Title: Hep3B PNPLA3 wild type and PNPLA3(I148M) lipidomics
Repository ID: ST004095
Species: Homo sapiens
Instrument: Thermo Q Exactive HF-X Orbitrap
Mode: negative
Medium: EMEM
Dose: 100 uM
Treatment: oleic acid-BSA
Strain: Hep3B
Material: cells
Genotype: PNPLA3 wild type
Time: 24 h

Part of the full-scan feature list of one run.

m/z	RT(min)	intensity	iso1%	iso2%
234.9293	20.61	6.7e4	-	-
695.6551	20.61	4.9e4	-	-
797.6023	20.61	4.6e4	-	-
958.8808	20.63	1.9e5	63	-
932.8625	20.63	6.4e4	53	-
435.8938	20.63	6.1e4	-	-
814.6006	20.63	6.1e4	-	-
953.7816	20.67	2.6e5	61	-
336.9415	20.69	1.2e5	15	-
215.0045	20.69	9.0e4	-	-
919.7537	20.69	6.2e4	77	59
1814.5627	20.69	5.0e4	96	93
217.0002	20.69	4.8e4	-	-
225.0073	20.70	1.1e5	-	-
268.9543	20.70	5.2e4	-	-
285.9086	20.71	4.0e4	-	-
893.7370	20.76	4.2e4	-	-
955.7971	20.77	3.0e5	73	20
266.9323	20.81	5.0e4	-	-
288.9364	20.82	4.2e4	-	-
310.9310	20.83	3.6e5	7	-
214.4310	20.83	7.8e4	-	-
328.9803	20.83	4.5e4	-	-
959.8834	20.83	4.4e4	-	-
387.1022	20.83	4.3e4	-	-
298.9572	20.83	4.3e4	-	-
400.9092	20.85	1.6e5	-	-
238.9315	20.85	1.5e5	-	-
612.5641	20.85	8.6e4	-	-
378.9183	20.87	3.0e5	-	-
306.9190	20.87	2.2e5	-	-
583.5305	20.87	2.1e5	-	-
536.8840	20.87	1.8e5	-	-
300.9018	20.87	5.5e4	-	-
464.9547	20.87	4.6e4	-	-
472.0817	20.87	4.6e4	-	-
723.6858	20.87	4.0e4	-	-
649.6506	20.88	1.2e5	-	-
359.0707	20.88	8.5e4	-	-
430.0690	20.88	7.9e4	-	-
435.8939	20.88	6.8e4	-	-
234.9293	20.88	6.8e4	-	-
664.6698	20.88	5.3e4	-	-
357.0112	20.88	5.3e4	-	-
392.9559	20.88	4.3e4	-	-
248.9481	20.90	2.3e5	-	-
1007.8284	20.90	7.6e4	68	-
308.9159	20.90	6.0e4	-	-
981.8121	20.91	4.3e4	-	-
943.7970	20.92	8.0e4	-	-
248.9357	20.92	7.5e4	-	-
248.9892	20.92	6.7e4	-	-
407.1687	20.92	5.2e4	-	-
265.9506	20.92	4.9e4	-	-
376.9036	20.92	4.8e4	-	-
581.1377	20.92	4.6e4	-	-
933.8696	20.92	4.2e4	-	-
249.0292	20.94	1.9e5	-	-
541.4834	20.94	6.8e4	-	-
636.6382	20.94	5.6e4	-	-
611.1482	20.94	4.7e4	-	-
356.1439	20.94	4.4e4	-	-
932.8650	20.94	4.1e4	-	-
248.9449	20.96	2.9e5	-	-
248.8883	20.96	2.5e5	-	-
250.1084	20.96	1.2e5	-	-
248.9406	20.96	1.1e5	-	-
247.8199	20.96	1.1e5	-	-
917.7811	20.96	8.7e4	-	-
214.4344	20.96	7.0e4	-	-
240.9285	20.96	4.6e4	-	-
250.1161	20.96	4.4e4	-	-
514.4542	20.96	4.3e4	-	-
368.8892	20.96	4.3e4	-	-
265.9376	20.96	4.1e4	-	-
555.4986	20.97	2.7e5	-	-
334.9971	20.97	2.1e5	-	-
204.9699	20.97	1.8e5	-	-
332.9219	20.97	1.6e5	-	-
248.9693	20.97	1.3e5	-	-
639.5931	20.97	1.2e5	-	-
514.8930	20.97	1.1e5	-	-
348.9539	20.97	9.5e4	-	-
710.6495	20.97	8.1e4	-	-
367.9606	20.97	8.1e4	-	-
230.9314	20.97	6.8e4	-	-
202.9391	20.97	6.1e4	-	-
373.0497	20.97	6.0e4	-	-
471.4040	20.97	5.0e4	43	-
472.9167	20.97	4.4e4	-	-
231.9852	20.97	4.4e4	-	-
286.0268	20.99	2.1e5	-	-
446.9057	20.99	1.8e5	-	-
402.9845	20.99	1.6e5	-	-
436.9493	20.99	1.1e5	-	-
317.9512	20.99	1.0e5	28	-
333.9380	20.99	9.2e4	-	-
650.6542	20.99	6.4e4	-	-
946.8794	20.99	6.2e4	-	-
468.8966	21.00	1.0e5	-	-
581.5278	21.00	8.9e4	-	-
457.3884	21.00	6.3e4	-	-
460.9433	21.00	5.3e4	-	-
504.9363	21.01	3.7e5	7	-
374.9065	21.01	1.5e5	-	-
248.8919	21.01	1.4e5	-	-
695.6547	21.01	7.0e4	-	-
473.2826	21.01	5.9e4	-	-
273.9804	21.01	5.2e4	-	-
714.6236	21.01	4.7e4	-	-
352.9880	21.01	4.1e4	-	-
503.9354	21.01	4.1e4	-	-
527.4668	21.03	3.6e5	43	10
499.4354	21.03	2.6e5	37	-
274.9765	21.03	2.2e5	-	-
656.8852	21.03	1.8e5	-	-
611.5621	21.03	1.5e5	-	-
735.5819	21.03	1.5e5	61	41
538.9596	21.03	1.1e5	-	-
442.8939	21.03	1.1e5	-	-
513.4513	21.03	9.3e4	-	-
606.9470	21.03	7.0e4	-	-
214.4306	21.03	6.9e4	-	-
582.8805	21.03	6.4e4	-	-
410.9514	21.03	5.9e4	-	-
674.9343	21.03	5.7e4	-	-
640.5950	21.03	5.6e4	-	-
572.9242	21.03	5.2e4	-	-
578.8689	21.03	5.2e4	-	-
727.6479	21.03	5.1e4	-	-
556.8808	21.03	4.9e4	-	-
330.0360	21.03	4.1e4	-	-
588.8975	21.05	1.6e5	-	-
958.8806	21.05	1.3e5	65	-
797.6026	21.05	1.2e5	55	-
470.9721	21.05	1.1e5	-	-
793.6292	21.05	8.2e4	46	-
667.6238	21.05	8.1e4	47	-
510.8813	21.05	7.1e4	-	-
702.5873	21.05	6.9e4	-	-
604.8718	21.05	6.5e4	-	-
859.5877	21.05	6.2e4	-	-
715.6135	21.05	6.0e4	-	-
1011.8715	21.05	5.6e4	-	-
569.5143	21.05	5.0e4	-	-
813.5978	21.06	2.1e5	70	-
556.5014	21.06	1.4e5	21	-
485.4198	21.06	9.5e4	-	-
762.6018	21.06	8.2e4	71	-
609.5583	21.06	8.2e4	55	-
713.6203	21.06	6.9e4	-	-
401.9253	21.06	6.0e4	-	-
469.9131	21.06	4.1e4	-	-
249.0280	21.08	1.2e5	-	-
584.5330	21.08	9.3e4	-	-
522.9143	21.08	7.0e4	-	-
296.8925	21.08	6.4e4	-	-
511.4732	21.08	5.8e4	-	-
430.9283	21.08	5.6e4	-	-
248.8846	21.09	1.7e5	-	-
248.9317	21.09	8.6e4	-	-
597.5463	21.09	4.3e4	-	-
947.7838	21.12	1.0e5	76	39
932.8638	21.13	6.3e4	75	-
336.9416	21.15	8.8e4	22	-
215.0045	21.15	5.9e4	-	-
257.0518	21.15	4.5e4	-	-
960.8962	21.18	7.4e4	60	-
983.8280	21.18	5.7e4	68	-
225.0073	21.19	9.2e4	-	-
404.9290	21.19	8.5e4	-	-
921.7684	21.19	5.4e4	-	-
922.7714	21.19	5.2e4	67	-
299.0262	21.19	4.2e4	-	-
879.7658	21.25	6.4e4	-	-
267.0100	21.27	1.7e5	-	-
249.0294	21.27	1.6e5	-	-
429.1506	21.27	5.9e4	-	-
328.9803	21.27	5.0e4	-	-
378.9184	21.28	3.0e5	-	-
446.9058	21.28	1.6e5	-	-
250.1084	21.28	9.9e4	-	-
247.8199	21.28	9.5e4	-	-
248.9844	21.28	7.1e4	-	-
248.9320	21.28	6.4e4	-	-
229.9055	21.28	5.5e4	-	-
265.9506	21.28	4.8e4	-	-
514.8931	21.30	1.1e5	-	-
468.8966	21.30	1.1e5	-	-
202.9392	21.30	7.3e4	-	-
376.9037	21.30	5.6e4	-	-
532.9427	21.30	4.6e4	-	-
203.9406	21.30	4.4e4	-	-
401.9255	21.31	6.1e4	-	-
556.8805	21.31	5.1e4	-	-
396.9675	21.31	4.1e4	-	-
588.8980	21.33	1.8e5	-	-
510.8812	21.33	8.6e4	-	-
280.8984	21.33	4.7e4	-	-
606.9473	21.34	8.3e4	-	-
